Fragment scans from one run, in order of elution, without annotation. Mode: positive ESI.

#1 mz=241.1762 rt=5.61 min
strong (>30%): 241.179 133.099
medium (5-30%): 223.161 179.179 112.124 181.155 113.094 153.093 199.120 203.177 121.100 239.123 226.171 107.086 151.112 222.195 141.163 189.168 205.187 136.117 99.894

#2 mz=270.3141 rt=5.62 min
strong (>30%): 270.314
medium (5-30%): 235.175 209.197 141.124 163.155 158.191 109.100 245.296 263.276 107.082 149.948 105.073 111.117 231.227 254.200 249.142 175.146

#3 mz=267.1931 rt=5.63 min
strong (>30%): 267.196 265.220 265.178 187.096
medium (5-30%): 158.186 206.209 138.122 233.220 227.217 251.210 229.213 137.125 153.037 234.931 171.963 203.182 228.957 171.137 209.195 242.874 229.165 227.094

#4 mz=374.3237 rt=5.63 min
strong (>30%): 374.328 256.240 255.232 372.246
medium (5-30%): 372.304 329.068 317.279 305.204 129.988 245.153 291.200 371.333 358.302 269.266 331.187 372.354 267.172 356.282 314.276
weak (<5%): 322.115

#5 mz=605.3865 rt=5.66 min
strong (>30%): 605.383 275.125 603.787 547.756 586.319 317.325 282.895 379.252 585.553 603.005 313.201 156.947 332.902 331.219 489.192
medium (5-30%): 339.258 392.245 404.240 338.313 321.258 312.117 427.374

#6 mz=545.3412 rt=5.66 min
strong (>30%): 504.613 402.122 149.069 474.214 306.220 530.932 235.111 525.375 293.343 380.346 391.961 239.110 487.336 432.873 411.014 501.047 259.133 303.115 543.386 245.121 291.101 487.298

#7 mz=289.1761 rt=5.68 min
strong (>30%): 289.176
medium (5-30%): 155.139 287.140 287.196 265.139 269.209 220.924 166.970

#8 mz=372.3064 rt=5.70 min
strong (>30%): 372.310
medium (5-30%): 339.188 347.675 326.843 227.121 263.124 313.244 253.176 209.146 329.208 259.187 144.108 189.168 264.012 301.201 195.030 231.036 335.223 336.225 314.248 319.697 257.217

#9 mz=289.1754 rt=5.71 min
strong (>30%): 289.176 287.148 287.192
medium (5-30%): 135.100 287.303 267.852 269.215 286.980 249.183 176.082

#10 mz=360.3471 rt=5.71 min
strong (>30%): 227.201 142.081 319.054 338.906 315.183 358.358 283.236 310.312 317.992 323.266 322.343 358.253 226.955 322.150 343.228 316.057 340.252

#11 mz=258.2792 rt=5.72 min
strong (>30%): 258.276
medium (5-30%): 189.996 149.147 197.025 256.295 194.011 250.120 244.735 137.136 240.192
weak (<5%): 203.057 240.090

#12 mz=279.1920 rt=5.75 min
strong (>30%): 279.191 277.168 162.848 194.042 204.182 253.246 277.100 261.197 245.115
medium (5-30%): 140.959 259.123 220.933 234.907 121.098

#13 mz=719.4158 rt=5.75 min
strong (>30%): 719.414 716.896 552.312 715.747
medium (5-30%): 657.846 295.235 594.312 700.714 565.278 310.828 689.333 454.142 306.220 275.155 409.293 698.687 700.324 717.493 717.599 359.214 623.398 296.861

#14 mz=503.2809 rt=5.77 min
strong (>30%): 503.283
medium (5-30%): 501.325 129.073 209.164 329.205 439.315 469.790 250.101 469.359 501.292 500.958 501.248 281.093 357.086 367.199 365.256 328.241 347.163 311.253 359.184 199.059 280.106

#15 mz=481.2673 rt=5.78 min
strong (>30%): 481.269 199.174
medium (5-30%): 479.272 475.949 478.297 436.150 478.257 207.125 343.131 352.939 432.120 421.270 461.130 246.138 251.166 411.325 412.917 227.181 359.795 457.257 462.383 465.280

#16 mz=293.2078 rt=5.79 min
strong (>30%): 293.209
medium (5-30%): 275.199 291.193 235.203 249.227 109.100 177.130 158.964 230.193 274.215 233.153 167.199 182.941 127.109 219.203 232.218 251.115 273.185 115.000 277.222 272.875 255.073

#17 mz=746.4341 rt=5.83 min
strong (>30%): 746.428
medium (5-30%): 743.961 680.893 690.399 415.254 398.128 227.192 742.215 744.921 744.407 111.042 199.168 737.462 505.315 743.378 743.411 744.738 211.088 547.816 725.437 675.079 228.210

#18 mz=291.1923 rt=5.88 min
strong (>30%): 291.193
medium (5-30%): 150.094 247.129 250.202 289.142 107.091 161.126 211.105 217.750 256.063 135.116 235.126 280.093 231.211 289.203 235.178 232.218 217.066 289.027 275.198 288.756

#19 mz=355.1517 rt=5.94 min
strong (>30%): 355.152
medium (5-30%): 331.201 313.177 107.051 142.942 289.150 105.077
weak (<5%): 118.077 353.249 128.080 220.936 198.057 238.732 309.835 333.109 302.287 348.692 145.038 265.826 276.203 319.228 337.778

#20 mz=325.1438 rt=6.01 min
strong (>30%): 325.142
medium (5-30%): 142.939 153.073 255.134 152.058 192.139 117.050 286.276 167.140 149.130 240.917 323.219 198.183 233.183 187.088 105.850 161.849 237.866 153.093 284.181 288.242 306.255

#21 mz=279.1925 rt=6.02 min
strong (>30%): 279.193 277.153 277.177 208.902 111.113 219.174 97.075 163.143 123.080 155.841 277.216
medium (5-30%): 123.110 163.117 195.138

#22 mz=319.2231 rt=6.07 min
strong (>30%): 319.223
medium (5-30%): 317.206 301.212 299.204 229.185 225.151 273.186 302.212 276.166 317.337 265.259 243.131 317.268 277.223 300.207 317.129 194.080 313.849 307.342
weak (<5%): 303.912 305.715 240.290

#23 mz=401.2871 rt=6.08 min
strong (>30%): 401.287
medium (5-30%): 355.163 296.304 269.990 399.292 383.291 293.220 251.090 357.217 213.117 398.784 328.154 282.272 125.101 289.158 251.068 398.327 325.273 327.192 399.173 399.264 399.332

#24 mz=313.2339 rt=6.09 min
strong (>30%): 313.234
medium (5-30%): 271.148 293.209 230.882 311.196 213.105 204.125 279.154 142.932 271.247 295.265 182.916 296.292 259.960 276.206 185.017 295.902 271.837

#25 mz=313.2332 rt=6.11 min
strong (>30%): 313.236 135.053 271.250 135.118 253.170 137.143 103.079 174.935
medium (5-30%): 245.075 243.131 249.227 311.218 203.179 81.868 174.133 293.292 274.878 281.303 279.084 296.285 311.312 267.263

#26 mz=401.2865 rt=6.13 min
strong (>30%): 399.179 401.284
medium (5-30%): 176.931 319.989 208.953 357.170 399.042 361.125 358.147 223.059 95.050 305.110 345.256 319.264 383.161 145.053 259.210 273.176 240.186 300.818 371.291 317.169

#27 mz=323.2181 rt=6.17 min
strong (>30%): 323.217
medium (5-30%): 178.976 304.193 162.137 321.236 97.118 175.146 317.144 293.926 130.095 261.229 321.197 281.220 296.758
weak (<5%): 272.941

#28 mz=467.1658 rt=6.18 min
strong (>30%): 399.179 465.245
medium (5-30%): 442.235 224.927 447.264 267.168 400.185 434.252 429.347 286.174 111.115 449.223 156.202 465.207 401.152 319.231 465.324 142.938 467.162 263.915 387.964 401.181

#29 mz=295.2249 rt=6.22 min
strong (>30%): 295.223 293.207
medium (5-30%): 239.277 265.201 123.080 143.876 179.143 127.079 209.155 277.213 256.238 226.953 250.082 147.119 221.158 237.218 243.088 115.903 149.091 200.082 223.779 279.235

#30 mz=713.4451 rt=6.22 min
strong (>30%): 713.441
medium (5-30%): 427.202 205.085 276.153 399.746 444.196 679.855 399.189 709.932 112.019 466.264 710.945 359.222 679.383 562.423 635.422 690.405 710.399 265.142 664.033 587.042 646.016

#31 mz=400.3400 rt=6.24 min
strong (>30%): 400.341
medium (5-30%): 319.282 151.093 283.278 341.273 185.941 281.938 313.828 256.158 257.249 78.872 258.246 127.035 206.106 302.176 398.291 152.095 269.160 364.154 101.067 285.189 317.218

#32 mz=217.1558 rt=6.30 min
strong (>30%): 200.930 215.193 194.141 153.133 174.113 196.138 195.814 196.048
medium (5-30%): 215.088

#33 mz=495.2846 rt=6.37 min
strong (>30%): 495.282
medium (5-30%): 316.949 105.069 203.083 221.140 228.198 492.265 461.283 493.271 407.258 227.206 461.236 300.111 323.832 339.148 492.825 343.712 369.169 239.141 308.233 349.180 424.294

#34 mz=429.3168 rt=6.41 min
strong (>30%): 429.319
medium (5-30%): 426.348 427.364 227.201 117.898 359.199 395.757 277.872 373.168 308.908 316.159 395.259 395.900 427.305 414.249 149.045 226.957 426.379 315.152 309.278 385.202 372.795

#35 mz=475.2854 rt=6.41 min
strong (>30%): 475.287 473.768
medium (5-30%): 339.154 473.271 472.323 473.350 221.135 353.103 453.138 359.203 335.106 227.198 343.225 234.263 444.255 472.815 200.065 410.147 413.176 415.153 408.130 207.050

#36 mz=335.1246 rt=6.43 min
strong (>30%): 335.127
medium (5-30%): 295.169 296.166 286.269 274.198 333.220 275.165 279.069 313.179 314.138 260.981 289.182 293.210 199.131 296.196 332.343 280.103
weak (<5%): 225.847 296.892 331.947

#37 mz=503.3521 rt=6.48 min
strong (>30%): 503.353
medium (5-30%): 499.953 500.290 491.682 437.107 137.097 501.298
weak (<5%): 483.376 303.902 499.302 353.189 373.241 446.973 189.168 483.337 319.121 361.246 288.895 390.222 239.249 443.194 485.790

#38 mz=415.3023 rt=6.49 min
strong (>30%): 415.301
medium (5-30%): 413.231 413.248
weak (<5%): 130.868 357.157 379.252 206.933 413.261 144.100 255.048 301.142 356.289 413.694 371.175 395.987 413.079 347.215 410.151 277.239 280.960 344.217 351.142

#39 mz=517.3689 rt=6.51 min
strong (>30%): 517.374 514.969
medium (5-30%): 515.630 514.618 515.294 497.782 227.120 136.034 513.887 513.964 485.782 514.280 423.188 188.105 302.142 501.314 503.254 515.856 142.017 137.052 216.922 223.089

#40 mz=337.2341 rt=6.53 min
strong (>30%): 337.234
medium (5-30%): 320.224 295.170 206.198 229.125 321.162 335.219 198.214
weak (<5%): 326.052 333.727 298.104 229.231 334.928 333.843 334.837 316.860

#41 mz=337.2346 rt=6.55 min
strong (>30%): 337.235
medium (5-30%): 273.112 335.215 286.801 314.936 242.914 323.298
weak (<5%): 231.179 335.183 121.030 281.273 197.162 335.244 137.097 214.129 294.145 334.786 321.205 249.038 209.921

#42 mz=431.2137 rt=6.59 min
strong (>30%): 431.215
medium (5-30%): 226.948 129.052 380.243 355.276 429.316 207.162 325.337 389.235 380.757 219.878 228.987 299.208 428.865 128.014 291.196 142.996 191.172 270.169
weak (<5%): 188.897 331.168 428.222

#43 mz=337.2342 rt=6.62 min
strong (>30%): 337.236
medium (5-30%): 191.769 126.851 319.708 296.063 295.054 335.205 268.090 299.160 309.177 263.205 191.957 252.154 335.270
weak (<5%): 305.761 321.244 317.910 333.262 186.922 206.841 334.225

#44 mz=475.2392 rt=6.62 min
strong (>30%): 475.241
medium (5-30%): 424.277 424.771 249.178 473.355 473.319 425.265
weak (<5%): 215.147 444.721 201.159 411.321 377.274 403.232 473.303 230.888 376.764 455.339 360.891 383.200 111.115 216.088 169.967

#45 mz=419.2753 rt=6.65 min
strong (>30%): 419.277
medium (5-30%): 285.192 387.275 416.947 227.856 245.118 381.134 340.671 301.215 289.186 399.735 107.970 306.248 378.942 383.286 400.304 163.077 403.320 353.167 417.293
weak (<5%): 248.247 414.257

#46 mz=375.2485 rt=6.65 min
strong (>30%): 375.252
medium (5-30%): 320.299 238.213 342.234 182.814 373.282 98.949 335.150 304.190 158.842 221.958 345.189 373.228 364.127 319.225 352.909 316.195
weak (<5%): 372.150 362.253

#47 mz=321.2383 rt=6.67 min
strong (>30%): 321.240 319.224
medium (5-30%): 254.184 162.051 314.170 208.942 141.863 271.247 281.113 283.159 283.253 226.225 211.201 256.978 134.061 248.194

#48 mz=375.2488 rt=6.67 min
strong (>30%): 375.250
medium (5-30%): 373.276 229.198 331.190 262.172 369.223 336.156 373.161 315.194 264.210 339.269 267.240 316.181 289.152 110.899 318.880 336.280 371.172
weak (<5%): 343.280

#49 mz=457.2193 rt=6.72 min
strong (>30%): 457.220
medium (5-30%): 142.937 455.307 227.197 377.254 441.319
weak (<5%): 315.187 411.184 355.208 441.352 353.272 455.373 419.772 209.189 393.037 225.148 153.041 289.206 439.344 189.168 353.013 123.119

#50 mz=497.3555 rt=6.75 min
strong (>30%): 497.361 271.166 272.174
medium (5-30%): 495.272 385.229 225.226 380.750 226.952 494.802 425.127 259.174 474.239 495.236 362.291 374.265 90.975 207.130 239.098 250.183 495.340 212.026 385.186

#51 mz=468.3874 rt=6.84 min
strong (>30%): 451.360 468.385 452.367
medium (5-30%): 465.261 465.778 446.511 133.081 280.286 353.155 302.275 218.882 451.153 183.140 237.884 466.776 466.810 283.176 348.180 355.231 466.367 153.098 282.098

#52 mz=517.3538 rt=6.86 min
strong (>30%): 515.354 172.933 481.086 328.213 155.067 255.229 265.003 133.918 514.367 433.163 133.088 515.798 293.091 385.194 352.143 309.188 397.275 513.653 338.364 398.280 456.360 483.381

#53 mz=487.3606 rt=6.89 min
strong (>30%): 487.361
medium (5-30%): 391.816 313.176 417.220 255.229 351.254 453.291 485.580 464.971 345.178 387.988 190.119 295.256 421.148 485.344 352.247 426.125 253.189 158.964 401.161 435.334 280.820

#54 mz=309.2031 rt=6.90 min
strong (>30%): 309.206
medium (5-30%): 291.166 97.101 205.053 267.186
weak (<5%): 93.074 243.936 149.135 183.181 307.248 275.195 249.183 239.108 307.139 221.159 304.252 307.194 270.189 137.129 192.918 289.240 269.193

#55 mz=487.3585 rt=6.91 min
strong (>30%): 487.363
medium (5-30%): 476.301 351.238 421.144 445.133 405.313 339.262 361.201 485.378 309.212 417.146 264.906 485.242 484.480 425.324 377.216 485.128 425.176 207.096 255.232 455.246 485.093

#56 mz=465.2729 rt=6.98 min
strong (>30%): 465.273
medium (5-30%): 351.250 352.253 354.177 377.325 348.254 352.281 185.179 135.118 232.127 339.247 431.276 283.164 227.235 292.118 111.080 225.109 135.056 311.200 397.311 183.207 300.259

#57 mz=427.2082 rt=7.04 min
strong (>30%): 427.209
medium (5-30%): 425.211 311.228 407.363 369.239 425.359 142.939 311.199 317.697 359.886 288.917
weak (<5%): 395.971 301.018 424.285 138.133 390.166 325.216 263.166 368.229 205.110 359.176 306.039

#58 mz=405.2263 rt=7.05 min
strong (>30%): 325.267 340.265 326.272
medium (5-30%): 339.249 339.668 339.375 402.381 307.269 333.156 349.269 359.127 267.119 405.224 402.265 81.031 311.719 270.968 403.296 335.387 402.421 343.228 327.272

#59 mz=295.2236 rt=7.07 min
strong (>30%): 295.227 223.205 293.173
medium (5-30%): 235.138 279.154 158.960 226.952 293.211 293.123 139.021 257.185 259.790
weak (<5%): 203.795

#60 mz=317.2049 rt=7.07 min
strong (>30%): 317.205
medium (5-30%): 299.254 225.222 300.271 278.244 315.202 227.237 241.106 200.119 242.743 253.154
weak (<5%): 228.761 242.077 259.302 314.216 314.382 178.787 196.168 273.178 271.106 285.323 118.068

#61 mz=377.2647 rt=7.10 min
strong (>30%): 377.265
medium (5-30%): 317.215 291.159 346.337 289.243 133.085 348.199 375.202 244.085 293.176 309.226 285.176 375.301 231.061 334.240 212.963 373.226 151.110 374.280

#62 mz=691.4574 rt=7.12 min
strong (>30%): 691.452
medium (5-30%): 436.354 447.908 357.237 654.390 689.370 620.370 293.135 643.424 527.379 581.306 298.197 646.705 655.898 660.867 687.909 650.369 345.245 463.250 282.276 337.164 687.433

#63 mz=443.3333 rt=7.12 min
strong (>30%): 443.333
medium (5-30%): 377.276 266.070 180.852 191.037 288.915 348.258 441.296 275.165 409.273 347.308 405.209 441.212 255.216 401.930 200.127 374.319 366.139 430.301 329.234 231.790

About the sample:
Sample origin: Homo sapiens
Mass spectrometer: maXis
Preparation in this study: Skin swabs extracted in 50% ethanol, analysed by LC-MS/MS on a Bruker maXis qTOF.
Time: day 6
Material: facial skin swab
Dataset: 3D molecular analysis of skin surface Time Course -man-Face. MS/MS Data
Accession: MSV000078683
